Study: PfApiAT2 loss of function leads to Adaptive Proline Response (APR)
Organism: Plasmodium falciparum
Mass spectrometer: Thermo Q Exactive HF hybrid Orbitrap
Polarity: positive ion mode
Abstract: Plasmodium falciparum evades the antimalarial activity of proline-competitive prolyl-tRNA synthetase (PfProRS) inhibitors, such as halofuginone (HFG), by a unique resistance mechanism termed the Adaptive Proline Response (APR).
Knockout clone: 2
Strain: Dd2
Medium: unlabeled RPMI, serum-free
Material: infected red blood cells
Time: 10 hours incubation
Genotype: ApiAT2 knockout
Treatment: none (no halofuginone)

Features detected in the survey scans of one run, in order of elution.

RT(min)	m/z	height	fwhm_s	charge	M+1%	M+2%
1.86	71.845	3.4e5	3	-	-	-
1.86	616.601	3.1e5	3	1	46	-
1.87	621.600	6.6e5	4	1	31	-
1.87	454.173	5.7e5	5	-	-	-
1.87	448.186	5.5e5	4	-	-	-
1.87	98.984	5.0e5	3	-	-	-
1.87	581.239	3.5e5	3	1	47	-
1.87	155.047	3.5e5	3	-	-	-
1.88	657.254	3.2e5	4	-	-	-
1.88	642.578	2.6e5	3	1	55	-
1.88	620.597	1.4e6	3	-	-	-
1.88	602.587	1.0e6	3	1	43	-
1.88	618.581	3.8e5	3	1	41	-
1.88	470.168	2.5e5	3	1	30	-
1.89	313.237	1.0e6	4	1	17	-
1.89	174.149	3.0e5	4	-	-	-
1.89	269.211	2.5e5	5	-	-	-
1.89	600.571	2.5e5	3	1	42	-
1.89	432.191	1.7e6	5	1	29	-
1.89	508.207	1.2e6	4	1	35	-
1.89	178.086	9.4e5	3	1	11	-
1.89	210.112	4.6e5	3	-	-	-
1.89	195.138	3.4e5	5	-	-	-
1.90	612.252	1.1e6	7	-	-	-
1.90	625.264	6.0e5	7	1	42	-
1.90	636.577	3.2e5	3	1	37	-
1.91	663.241	8.9e5	4	1	36	14
1.91	510.224	5.2e5	3	1	34	-
1.91	564.534	5.0e5	3	1	49	-
1.91	633.231	7.1e5	4	1	46	-
1.91	566.550	5.8e5	3	1	37	-
1.91	546.524	4.0e5	3	1	43	-
1.91	568.566	3.4e5	2	1	39	-
1.91	534.342	3.3e5	2	1	30	-
1.91	548.540	2.4e5	3	-	-	-
1.92	269.128	1.5e6	7	1	15	-
1.92	484.163	3.0e5	5	-	-	-
1.92	146.060	2.4e5	2	-	-	-
1.92	520.326	8.1e5	3	1	35	-
1.92	560.500	8.1e5	3	1	40	-
1.92	536.503	6.5e5	3	-	-	-
1.92	303.289	3.5e5	2	-	-	-
1.92	141.091	3.2e5	6	-	-	-
1.92	399.250	1.3e6	2	1	21	-
1.92	694.617	5.2e5	3	1	48	-
1.92	368.388	4.4e5	2	1	28	-
1.92	289.273	2.7e5	3	-	-	-
1.93	518.493	6.7e5	3	1	38	-
1.93	254.211	2.5e5	5	-	-	-
1.93	540.536	4.5e5	3	-	-	-
1.93	537.507	2.4e5	3	-	-	-
1.94	340.356	2.4e6	3	1	31	-
1.94	703.706	1.3e6	2	1	53	16
1.94	388.354	4.5e5	2	1	37	-
1.94	510.488	4.2e5	3	1	50	-
1.94	352.356	4.2e5	3	-	-	-
1.94	753.662	2.6e5	3	1	59	-
1.95	275.258	5.3e5	4	1	25	-
1.95	376.296	7.4e5	1	-	-	-
1.95	697.656	2.7e5	3	-	-	-
1.96	492.477	4.4e5	3	-	-	-
1.96	724.526	4.3e5	2	-	-	-
1.96	509.278	3.3e5	5	-	-	-
1.96	725.529	3.3e5	2	-	-	-
1.96	181.158	3.0e5	3	-	-	-
1.96	75.074	2.1e6	3	-	-	-
1.96	409.174	1.9e6	3	1	24	-
1.96	84.584	1.5e6	3	-	-	-
1.96	229.199	1.1e6	3	-	-	-
1.96	408.307	9.1e5	3	-	-	-
1.96	75.185	8.4e5	3	-	-	-
1.96	211.169	7.9e5	3	-	-	-
1.96	339.323	7.5e5	4	-	-	-
1.96	75.073	6.4e5	3	-	-	-
1.96	299.138	5.3e5	5	-	-	-
1.96	752.658	4.9e5	4	-	-	-
1.96	173.132	4.7e5	4	-	-	-
1.96	84.835	4.3e5	3	-	-	-
1.96	303.304	4.3e5	3	-	-	-
1.96	268.263	4.3e5	2	-	-	-
1.96	245.174	4.1e5	3	-	-	-
1.96	250.177	3.9e5	3	-	-	-
1.96	254.247	3.8e5	4	-	-	-
1.96	337.637	3.4e5	3	-	-	-
1.96	339.053	3.2e5	3	-	-	-
1.96	256.227	3.0e5	4	-	-	-
1.96	370.295	2.9e5	5	-	-	-
1.96	404.206	2.9e5	3	-	-	-
1.96	210.157	2.7e5	3	-	-	-
1.96	296.294	2.4e5	2	-	-	-
1.96	208.169	1.0e6	3	-	-	-
1.96	358.307	6.8e5	3	1	29	-
1.96	170.154	3.2e5	2	-	-	-
1.97	191.143	6.4e5	3	1	18	-
1.97	136.021	4.3e5	5	-	-	-
1.97	240.232	3.8e5	3	-	-	-
1.97	494.191	3.7e5	3	-	-	-
1.97	561.310	2.7e5	4	-	-	-
1.97	387.179	1.3e6	3	1	30	-
1.97	319.298	7.5e5	7	1	25	-
